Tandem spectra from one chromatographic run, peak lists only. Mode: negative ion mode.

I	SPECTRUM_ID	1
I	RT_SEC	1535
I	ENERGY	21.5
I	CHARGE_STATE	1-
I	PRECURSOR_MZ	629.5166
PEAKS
451.4522 100%
//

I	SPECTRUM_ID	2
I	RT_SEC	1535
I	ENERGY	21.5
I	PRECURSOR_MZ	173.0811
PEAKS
57.0329 2%
59.0121 5%
99.9247 2%
111.0802 54%
115.9193 6%
116.9271 8%
127.1113 4%
129.0547 2%
129.0910 4%
129.8779 12%
155.0700 3%
173.0811 100%
//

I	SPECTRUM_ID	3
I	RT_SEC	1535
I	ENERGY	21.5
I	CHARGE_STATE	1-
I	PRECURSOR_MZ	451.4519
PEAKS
50.1623 6%
451.4521 100%
//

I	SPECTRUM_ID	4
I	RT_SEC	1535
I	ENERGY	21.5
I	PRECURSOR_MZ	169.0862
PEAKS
71.0486 9%
97.0644 7%
125.0595 8%
125.0958 100%
169.0859 42%
//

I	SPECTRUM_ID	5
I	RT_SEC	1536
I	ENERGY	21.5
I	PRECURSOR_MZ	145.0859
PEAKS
83.0487 9%
99.9248 6%
100.9322 34%
101.0593 12%
115.9194 100%
116.9194 9%
145.0859 7%
//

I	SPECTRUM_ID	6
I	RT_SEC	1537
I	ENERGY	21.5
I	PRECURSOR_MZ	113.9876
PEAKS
59.0487 4%
68.9943 100%
69.9976 82%
97.9300 7%
113.9876 19%
//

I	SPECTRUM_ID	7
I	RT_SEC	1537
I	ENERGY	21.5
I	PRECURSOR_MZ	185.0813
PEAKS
123.0800 11%
125.0959 24%
138.8891 15%
140.8987 57%
141.0545 11%
141.0911 100%
141.9044 9%
151.8313 8%
156.8939 89%
167.0706 8%
185.0815 71%
//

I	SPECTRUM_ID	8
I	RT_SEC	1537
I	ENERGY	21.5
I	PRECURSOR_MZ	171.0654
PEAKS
109.0644 12%
123.0227 8%
127.0751 100%
127.1112 17%
171.0653 55%
//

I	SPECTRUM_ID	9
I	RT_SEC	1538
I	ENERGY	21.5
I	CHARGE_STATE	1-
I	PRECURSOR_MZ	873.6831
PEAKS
70.6006 100%
70.6049 93%
83.6096 30%
116.2667 30%
158.4033 27%
192.2079 30%
249.7407 28%
329.5392 33%
//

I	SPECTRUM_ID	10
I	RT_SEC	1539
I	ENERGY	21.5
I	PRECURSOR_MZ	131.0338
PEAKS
68.9193 11%
70.8893 70%
85.0644 35%
87.0437 100%
99.9244 30%
113.9249 53%
131.0336 45%
//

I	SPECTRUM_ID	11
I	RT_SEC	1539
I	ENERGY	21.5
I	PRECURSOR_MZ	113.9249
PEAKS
68.9942 100%
69.9976 96%
97.9299 5%
113.9248 48%
//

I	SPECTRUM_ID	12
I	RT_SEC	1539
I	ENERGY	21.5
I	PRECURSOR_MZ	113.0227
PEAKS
68.9943 100%
//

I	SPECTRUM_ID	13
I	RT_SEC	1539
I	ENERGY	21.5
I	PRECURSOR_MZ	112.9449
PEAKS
68.9943 100%
//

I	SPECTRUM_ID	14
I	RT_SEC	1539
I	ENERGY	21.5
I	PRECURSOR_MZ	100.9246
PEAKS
50.9159 3%
100.9246 100%
//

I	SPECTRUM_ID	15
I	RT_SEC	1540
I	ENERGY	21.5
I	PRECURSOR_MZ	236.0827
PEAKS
87.9237 7%
91.9297 23%
103.9187 28%
107.9245 6%
123.9929 6%
135.9927 8%
145.9287 6%
174.0086 24%
176.0246 71%
178.0400 100%
190.9281 8%
203.9405 11%
204.9398 8%
236.0825 20%
//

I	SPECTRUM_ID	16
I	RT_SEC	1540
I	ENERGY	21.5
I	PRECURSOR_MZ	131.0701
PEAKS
85.0645 32%
87.0437 100%
99.9243 36%
113.9250 81%
131.0701 56%
//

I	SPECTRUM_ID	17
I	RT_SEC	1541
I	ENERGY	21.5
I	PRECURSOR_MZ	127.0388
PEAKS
55.0173 38%
83.0487 100%
98.1146 35%
127.0392 56%
//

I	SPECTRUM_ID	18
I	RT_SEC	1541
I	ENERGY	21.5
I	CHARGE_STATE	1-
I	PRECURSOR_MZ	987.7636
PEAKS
76.9478 2%
82.0784 2%
254.2178 2%
255.2323 15%
269.2486 41%
405.2426 4%
462.9478 2%
581.2062 2%
785.5861 3%
987.7628 100%
//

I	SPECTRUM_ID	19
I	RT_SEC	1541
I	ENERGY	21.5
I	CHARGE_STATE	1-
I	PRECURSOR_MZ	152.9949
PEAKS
63.9939 4%
73.9345 4%
78.9575 9%
92.9276 6%
96.9248 6%
109.0280 11%
109.0646 4%
120.8962 4%
152.9949 100%
//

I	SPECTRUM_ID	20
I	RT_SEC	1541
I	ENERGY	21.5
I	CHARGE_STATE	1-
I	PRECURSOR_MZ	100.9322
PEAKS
99.9243 33%
100.9024 1%
100.9246 54%
100.9322 100%
100.9664 2%
//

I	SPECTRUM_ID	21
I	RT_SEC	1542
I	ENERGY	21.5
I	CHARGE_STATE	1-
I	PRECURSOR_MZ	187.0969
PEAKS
59.0125 3%
99.9244 3%
100.9324 2%
115.9195 3%
125.0959 41%
126.0997 3%
142.8970 7%
143.0700 2%
143.8978 8%
158.8921 12%
159.8930 13%
169.0859 2%
187.0969 100%
//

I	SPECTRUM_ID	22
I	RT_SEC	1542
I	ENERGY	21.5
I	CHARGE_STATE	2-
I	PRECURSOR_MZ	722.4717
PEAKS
152.9946 8%
277.2172 35%
279.2330 100%
280.2378 10%
281.2481 7%
413.2101 15%
415.2248 31%
591.3578 9%
722.4730 11%
1165.7101 9%
1166.7119 5%
//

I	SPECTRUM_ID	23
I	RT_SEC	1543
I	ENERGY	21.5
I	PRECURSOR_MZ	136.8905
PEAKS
93.0331 31%
99.9243 4%
103.8627 4%
136.8906 100%
//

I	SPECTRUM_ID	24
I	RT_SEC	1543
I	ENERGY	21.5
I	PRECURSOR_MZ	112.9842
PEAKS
68.9943 100%
112.9842 10%
//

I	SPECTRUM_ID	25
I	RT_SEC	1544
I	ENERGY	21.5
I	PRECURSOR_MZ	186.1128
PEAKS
125.0959 57%
141.9039 3%
142.0941 2%
142.8967 10%
158.8923 18%
186.1127 100%
//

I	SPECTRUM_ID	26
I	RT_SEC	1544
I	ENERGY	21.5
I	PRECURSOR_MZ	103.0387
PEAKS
57.0331 100%
59.0487 23%
100.9246 17%
103.0387 30%
//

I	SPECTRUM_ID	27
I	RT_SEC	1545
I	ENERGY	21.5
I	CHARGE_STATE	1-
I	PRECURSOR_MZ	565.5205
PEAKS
70.0468 24%
75.0073 100%
507.5155 20%
565.5179 46%
//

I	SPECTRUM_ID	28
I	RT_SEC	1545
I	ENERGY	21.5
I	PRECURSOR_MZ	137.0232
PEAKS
93.0330 99%
108.0199 17%
108.8979 12%
137.0233 100%
//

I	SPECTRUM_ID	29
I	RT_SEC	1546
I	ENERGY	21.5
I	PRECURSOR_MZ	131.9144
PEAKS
71.1749 7%
99.9244 12%
100.9324 5%
115.9194 100%
//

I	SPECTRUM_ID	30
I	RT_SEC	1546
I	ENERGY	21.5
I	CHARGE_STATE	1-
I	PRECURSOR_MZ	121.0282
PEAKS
80.9734 2%
94.0284 2%
121.0282 100%
//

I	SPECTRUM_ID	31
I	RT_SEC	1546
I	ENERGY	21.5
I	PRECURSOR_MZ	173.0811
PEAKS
59.0123 8%
59.0150 2%
71.0625 13%
99.9244 6%
100.9319 3%
111.0803 55%
112.0834 3%
115.9195 3%
116.9270 7%
127.1119 3%
129.0547 4%
129.0903 3%
129.8783 3%
173.0810 100%
//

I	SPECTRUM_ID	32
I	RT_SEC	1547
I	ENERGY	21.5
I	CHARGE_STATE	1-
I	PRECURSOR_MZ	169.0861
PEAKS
69.0331 4%
71.0487 9%
84.9582 4%
97.0645 6%
125.0596 16%
125.0960 100%
169.0862 46%
//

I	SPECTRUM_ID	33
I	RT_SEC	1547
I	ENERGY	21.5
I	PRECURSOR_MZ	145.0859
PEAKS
83.0488 10%
99.0803 5%
99.9244 7%
100.9322 39%
101.0593 12%
101.9324 4%
115.9194 100%
116.9194 11%
145.0857 7%
//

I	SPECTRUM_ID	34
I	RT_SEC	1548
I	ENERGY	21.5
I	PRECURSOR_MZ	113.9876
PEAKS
59.0486 5%
68.9943 100%
69.9976 81%
97.9297 6%
113.9876 24%
//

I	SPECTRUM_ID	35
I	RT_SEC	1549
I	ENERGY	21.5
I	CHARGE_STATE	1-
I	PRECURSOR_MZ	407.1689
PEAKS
68.9940 6%
89.9351 4%
112.9842 100%
346.2520 5%
361.2933 5%
//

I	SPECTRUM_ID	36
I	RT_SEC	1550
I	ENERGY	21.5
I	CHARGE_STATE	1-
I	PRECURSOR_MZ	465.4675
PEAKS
51.7197 6%
68.9358 7%
465.4677 100%
//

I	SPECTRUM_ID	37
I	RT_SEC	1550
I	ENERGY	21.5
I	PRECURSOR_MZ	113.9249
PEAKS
59.0487 4%
68.9943 100%
69.9976 85%
70.9101 4%
97.9299 8%
113.9249 49%
//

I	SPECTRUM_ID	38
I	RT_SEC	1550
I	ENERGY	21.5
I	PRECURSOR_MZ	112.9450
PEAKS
68.9942 100%
//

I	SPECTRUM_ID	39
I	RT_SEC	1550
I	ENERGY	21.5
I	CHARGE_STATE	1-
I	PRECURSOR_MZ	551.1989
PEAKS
68.9943 11%
70.0551 20%
112.9843 100%
//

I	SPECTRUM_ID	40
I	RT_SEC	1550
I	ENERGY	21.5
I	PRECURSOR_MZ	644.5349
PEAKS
85.8663 4%
100.9327 4%
115.9193 14%
158.9744 23%
159.9742 11%
323.7899 4%
411.8769 4%
428.9295 5%
465.4666 36%
466.4709 100%
487.1866 4%
542.3071 5%
//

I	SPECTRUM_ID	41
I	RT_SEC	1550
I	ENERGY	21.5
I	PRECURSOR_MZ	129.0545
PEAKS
85.0281 100%
101.0233 37%
129.0546 59%
//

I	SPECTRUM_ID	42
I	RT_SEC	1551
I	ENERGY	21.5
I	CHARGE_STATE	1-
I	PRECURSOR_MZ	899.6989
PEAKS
78.0760 68%
167.0955 78%
273.1750 87%
528.4868 78%
628.8760 74%
755.0821 100%
//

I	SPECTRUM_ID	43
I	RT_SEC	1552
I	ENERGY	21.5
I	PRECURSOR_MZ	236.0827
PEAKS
91.0568 7%
91.9299 21%
103.9187 21%
107.9247 13%
135.9924 10%
145.9300 9%
146.9374 9%
174.0087 37%
176.0245 81%
178.0400 100%
190.9268 7%
194.0340 6%
203.9415 6%
236.0824 25%
//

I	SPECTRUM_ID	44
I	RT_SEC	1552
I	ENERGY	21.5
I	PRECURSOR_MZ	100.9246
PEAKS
99.9244 35%
100.9246 44%
100.9322 100%
101.0229 1%
//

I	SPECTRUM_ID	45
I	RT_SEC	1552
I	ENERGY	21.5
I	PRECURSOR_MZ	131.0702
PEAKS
59.0124 11%
69.0332 13%
84.1156 13%
85.0644 41%
87.0437 100%
87.8715 13%
98.9375 15%
99.9243 37%
113.9250 95%
131.0701 57%
//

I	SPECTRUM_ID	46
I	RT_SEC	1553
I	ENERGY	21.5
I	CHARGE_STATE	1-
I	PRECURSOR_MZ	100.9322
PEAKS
51.9234 1%
100.9322 100%
//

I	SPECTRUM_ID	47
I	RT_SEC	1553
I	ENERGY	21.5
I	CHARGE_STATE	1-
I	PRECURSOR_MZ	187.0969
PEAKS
99.9245 4%
115.9192 3%
125.0959 48%
126.0987 3%
142.8970 18%
143.0701 2%
143.8979 22%
158.8922 28%
159.8929 37%
187.0969 100%
//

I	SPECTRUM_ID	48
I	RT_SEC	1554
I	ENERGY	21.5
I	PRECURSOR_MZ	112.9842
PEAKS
68.9942 100%
112.9842 9%
//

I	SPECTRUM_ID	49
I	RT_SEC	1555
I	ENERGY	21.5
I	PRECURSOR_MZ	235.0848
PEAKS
70.9628 43%
89.9240 15%
90.9322 51%
102.9320 21%
103.9189 23%
106.9268 16%
128.9841 22%
145.0157 100%
146.9588 51%
173.0107 32%
176.0240 14%
178.0399 15%
202.9390 16%
235.0839 18%
//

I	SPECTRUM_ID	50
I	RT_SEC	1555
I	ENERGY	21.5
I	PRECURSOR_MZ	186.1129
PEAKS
125.0959 63%
127.8882 3%
139.8884 8%
141.9043 6%
142.8967 16%
158.8921 28%
186.1126 100%
//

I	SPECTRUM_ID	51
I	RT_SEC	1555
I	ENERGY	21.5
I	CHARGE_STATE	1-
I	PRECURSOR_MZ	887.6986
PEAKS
253.1231 77%
278.1162 82%
283.2653 100%
544.4624 89%
853.0245 82%
//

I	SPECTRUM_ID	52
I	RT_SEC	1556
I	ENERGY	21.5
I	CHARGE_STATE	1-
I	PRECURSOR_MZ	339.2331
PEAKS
163.1116 4%
339.2329 100%
//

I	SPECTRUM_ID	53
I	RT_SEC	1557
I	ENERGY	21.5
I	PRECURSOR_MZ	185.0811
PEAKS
123.0806 10%
125.0960 31%
138.8889 15%
139.8872 10%
140.8989 51%
141.0805 13%
141.0909 100%
141.9034 9%
148.8609 9%
153.9641 8%
156.8938 77%
166.8213 8%
185.0811 77%
//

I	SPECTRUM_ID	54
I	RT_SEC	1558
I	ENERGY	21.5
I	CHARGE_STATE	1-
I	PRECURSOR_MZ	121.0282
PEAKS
54.4096 2%
61.1861 2%
64.6601 2%
69.5024 1%
70.8035 3%
70.8076 8%
78.3443 1%
81.5179 2%
94.0284 4%
121.0282 100%
//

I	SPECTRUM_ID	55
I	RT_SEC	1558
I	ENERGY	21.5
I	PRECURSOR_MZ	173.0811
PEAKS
59.0122 7%
99.9244 3%
111.0434 2%
111.0802 50%
115.9190 3%
116.9275 3%
123.1081 2%
127.1109 3%
129.0545 4%
129.0909 5%
129.8780 8%
173.0811 100%
//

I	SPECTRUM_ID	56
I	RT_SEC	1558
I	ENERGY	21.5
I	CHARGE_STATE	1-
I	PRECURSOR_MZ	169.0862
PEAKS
71.0488 10%
97.0644 8%
123.0800 4%
125.0593 12%
125.0959 100%
169.0862 40%
//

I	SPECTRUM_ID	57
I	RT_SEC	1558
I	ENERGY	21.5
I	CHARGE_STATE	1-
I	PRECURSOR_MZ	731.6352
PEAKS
63.9437 1%
71.0628 5%
196.8543 1%
317.7861 1%
347.8774 1%
383.8181 1%
498.6961 1%
687.6465 5%
731.6355 100%
//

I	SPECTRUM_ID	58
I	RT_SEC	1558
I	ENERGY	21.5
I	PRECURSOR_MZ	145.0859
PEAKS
83.0488 14%
99.0802 7%
99.9245 5%
100.9322 38%
101.0594 17%
115.9194 100%
116.9195 10%
116.9276 4%
145.0861 12%
//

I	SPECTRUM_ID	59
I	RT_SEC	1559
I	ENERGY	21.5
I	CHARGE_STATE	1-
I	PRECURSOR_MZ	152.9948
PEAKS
71.0309 29%
78.9574 11%
83.8761 6%
109.0280 9%
109.0649 10%
152.9948 100%
//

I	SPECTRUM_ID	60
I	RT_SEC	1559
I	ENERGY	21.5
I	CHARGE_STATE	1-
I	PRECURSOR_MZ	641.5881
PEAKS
597.5982 7%
641.5882 100%
//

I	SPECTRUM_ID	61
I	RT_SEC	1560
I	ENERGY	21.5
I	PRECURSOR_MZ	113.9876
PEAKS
59.0487 6%
68.9943 100%
69.9976 84%
97.9299 6%
113.9875 15%
//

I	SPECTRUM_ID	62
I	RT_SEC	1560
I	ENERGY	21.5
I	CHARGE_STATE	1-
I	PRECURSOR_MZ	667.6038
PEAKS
69.2617 7%
69.2659 2%
74.1757 1%
74.1802 6%
581.6198 1%
623.6141 6%
667.6040 100%
//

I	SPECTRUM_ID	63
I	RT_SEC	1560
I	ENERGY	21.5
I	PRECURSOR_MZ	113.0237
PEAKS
68.9943 100%
//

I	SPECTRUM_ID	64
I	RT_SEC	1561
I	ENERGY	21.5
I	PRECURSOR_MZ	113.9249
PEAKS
59.0487 5%
68.9943 100%
69.9976 94%
97.9299 6%
113.9249 58%
//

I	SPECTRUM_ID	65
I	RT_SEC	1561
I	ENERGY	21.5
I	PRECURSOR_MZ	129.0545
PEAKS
61.9764 24%
70.9056 84%
70.9098 63%
85.0281 100%
101.0233 34%
129.0544 43%
//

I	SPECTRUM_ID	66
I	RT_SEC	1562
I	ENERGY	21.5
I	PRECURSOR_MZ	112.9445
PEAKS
68.9943 100%
//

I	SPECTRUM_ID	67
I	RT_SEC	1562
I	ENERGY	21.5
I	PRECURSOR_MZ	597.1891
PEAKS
68.9942 4%
100.9323 20%
112.9841 15%
115.9194 42%
120.1318 5%
130.8787 4%
158.9746 100%
//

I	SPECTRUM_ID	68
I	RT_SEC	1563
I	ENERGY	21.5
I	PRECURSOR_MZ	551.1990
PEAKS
68.9943 8%
112.9843 100%
//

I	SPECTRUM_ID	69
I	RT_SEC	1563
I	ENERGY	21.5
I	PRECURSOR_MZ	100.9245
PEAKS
99.9244 35%
100.9246 49%
100.9322 100%
100.9442 14%
//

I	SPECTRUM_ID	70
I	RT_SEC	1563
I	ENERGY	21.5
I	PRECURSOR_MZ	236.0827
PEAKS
91.9299 27%
103.9189 34%
135.9932 10%
145.9290 9%
146.9371 7%
174.0089 26%
176.0243 65%
178.0400 100%
190.9291 10%
203.8644 9%
203.8995 7%
203.9404 18%
204.9392 10%
236.0828 24%
//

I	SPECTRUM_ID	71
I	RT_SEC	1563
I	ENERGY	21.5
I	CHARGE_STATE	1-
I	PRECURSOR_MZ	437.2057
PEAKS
68.9942 8%
112.9842 100%
//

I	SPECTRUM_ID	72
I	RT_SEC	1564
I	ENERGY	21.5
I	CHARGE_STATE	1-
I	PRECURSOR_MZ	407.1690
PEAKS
68.9942 5%
71.0660 18%
112.9842 100%
//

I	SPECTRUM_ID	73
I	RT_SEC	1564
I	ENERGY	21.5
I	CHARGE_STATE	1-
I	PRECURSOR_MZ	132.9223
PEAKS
100.9321 7%
115.9194 100%
116.9195 4%
132.9222 20%
//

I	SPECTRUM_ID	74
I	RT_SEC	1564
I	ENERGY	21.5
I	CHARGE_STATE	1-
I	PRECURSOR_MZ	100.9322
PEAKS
99.9243 34%
100.9246 53%
100.9321 100%
100.9441 13%
101.0233 1%
101.0592 1%
//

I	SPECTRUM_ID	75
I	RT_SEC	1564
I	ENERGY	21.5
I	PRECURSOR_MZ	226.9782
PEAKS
68.9944 8%
112.9842 100%
//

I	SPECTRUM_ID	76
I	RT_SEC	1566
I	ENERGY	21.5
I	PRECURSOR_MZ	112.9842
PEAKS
68.9943 100%
112.9843 9%
//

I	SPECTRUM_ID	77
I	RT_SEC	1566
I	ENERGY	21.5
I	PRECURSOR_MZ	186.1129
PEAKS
125.0959 54%
139.8886 3%
141.9039 3%
142.8969 12%
158.8918 20%
169.0850 3%
186.1127 100%
//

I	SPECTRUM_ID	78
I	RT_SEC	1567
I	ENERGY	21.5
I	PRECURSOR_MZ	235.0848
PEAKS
66.9268 12%
89.9242 17%
90.9320 62%
102.9321 19%
103.9186 34%
106.9271 29%
121.9142 14%
128.9841 39%
145.0159 100%
145.9296 15%
146.9587 63%
173.0111 21%
190.9275 19%
202.9395 39%
//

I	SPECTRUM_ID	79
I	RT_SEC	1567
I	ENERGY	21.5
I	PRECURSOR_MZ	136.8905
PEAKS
90.9204 3%
93.0332 26%
102.1254 3%
136.8906 100%
//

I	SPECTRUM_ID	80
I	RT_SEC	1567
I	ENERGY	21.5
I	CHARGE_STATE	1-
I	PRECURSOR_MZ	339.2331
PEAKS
163.1115 4%
339.2330 100%
//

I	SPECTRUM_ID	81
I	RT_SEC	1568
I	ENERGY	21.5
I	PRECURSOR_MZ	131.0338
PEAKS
74.9592 11%
85.0643 31%
85.9187 11%
87.0437 100%
92.1149 9%
99.9244 44%
113.9249 78%
131.0336 44%
//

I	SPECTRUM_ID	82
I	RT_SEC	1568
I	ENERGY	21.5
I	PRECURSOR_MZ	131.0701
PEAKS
85.0645 24%
87.0436 100%
99.9244 39%
113.0235 13%
113.9249 80%
131.0700 72%
//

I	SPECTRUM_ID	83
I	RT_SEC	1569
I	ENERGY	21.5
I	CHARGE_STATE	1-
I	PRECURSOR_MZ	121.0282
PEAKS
69.9574 1%
94.0283 3%
97.1202 2%
106.9583 2%
121.0282 100%
//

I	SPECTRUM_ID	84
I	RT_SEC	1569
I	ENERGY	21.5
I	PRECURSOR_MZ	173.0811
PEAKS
59.0122 5%
71.0602 4%
71.0643 10%
99.9241 4%
111.0802 61%
112.0835 3%
115.9193 3%
116.9272 3%
127.1114 4%
129.0547 3%
129.0904 6%
129.8779 3%
173.0810 100%
//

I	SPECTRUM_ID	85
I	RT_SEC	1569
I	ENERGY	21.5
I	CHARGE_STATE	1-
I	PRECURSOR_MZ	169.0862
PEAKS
71.0487 9%
125.0594 10%
125.0959 100%
169.0862 54%
//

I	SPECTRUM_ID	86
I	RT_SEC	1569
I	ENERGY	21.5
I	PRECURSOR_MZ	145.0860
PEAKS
70.0475 11%
83.0487 9%
99.0802 5%
99.9244 5%
100.9322 37%
101.0595 11%
115.9194 100%
116.9196 10%
116.9275 4%
145.0862 9%
//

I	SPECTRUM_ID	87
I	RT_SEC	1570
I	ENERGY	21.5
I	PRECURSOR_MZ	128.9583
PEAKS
85.0280 100%
99.9243 40%
101.0228 30%
//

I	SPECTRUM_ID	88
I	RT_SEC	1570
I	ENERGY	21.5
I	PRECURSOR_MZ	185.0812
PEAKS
97.0641 9%
112.0435 5%
113.0962 5%
123.0799 9%
125.0957 24%
138.8895 11%
140.8985 69%
141.0909 77%
156.8938 100%
185.0813 60%
//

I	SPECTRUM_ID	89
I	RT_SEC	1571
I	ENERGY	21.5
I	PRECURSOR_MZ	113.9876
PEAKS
68.9943 100%
69.9976 81%
97.9298 8%
113.9876 19%
//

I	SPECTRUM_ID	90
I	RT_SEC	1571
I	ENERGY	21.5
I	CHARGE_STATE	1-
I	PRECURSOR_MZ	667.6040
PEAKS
62.0508 1%
63.8936 2%
69.9652 8%
69.9696 8%
109.8743 1%
229.2178 1%
260.2852 2%
445.0179 2%
623.6118 7%
667.6042 100%
//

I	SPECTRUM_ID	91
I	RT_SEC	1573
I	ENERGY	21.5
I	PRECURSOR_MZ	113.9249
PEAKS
59.0488 4%
68.9943 100%
69.9976 91%
70.9070 8%
97.9300 7%
113.9249 45%
//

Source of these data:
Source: Solanum lycopersicum
Instrument: Thermo Q Exactive Plus Orbitrap
Study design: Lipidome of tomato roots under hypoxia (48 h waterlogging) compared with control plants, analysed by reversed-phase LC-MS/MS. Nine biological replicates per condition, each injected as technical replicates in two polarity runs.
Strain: Moneymaker
Extract: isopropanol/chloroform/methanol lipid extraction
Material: roots
Treatment: hypoxia (48 h waterlogging)
Method: C30 reversed phase, negative mode
Study: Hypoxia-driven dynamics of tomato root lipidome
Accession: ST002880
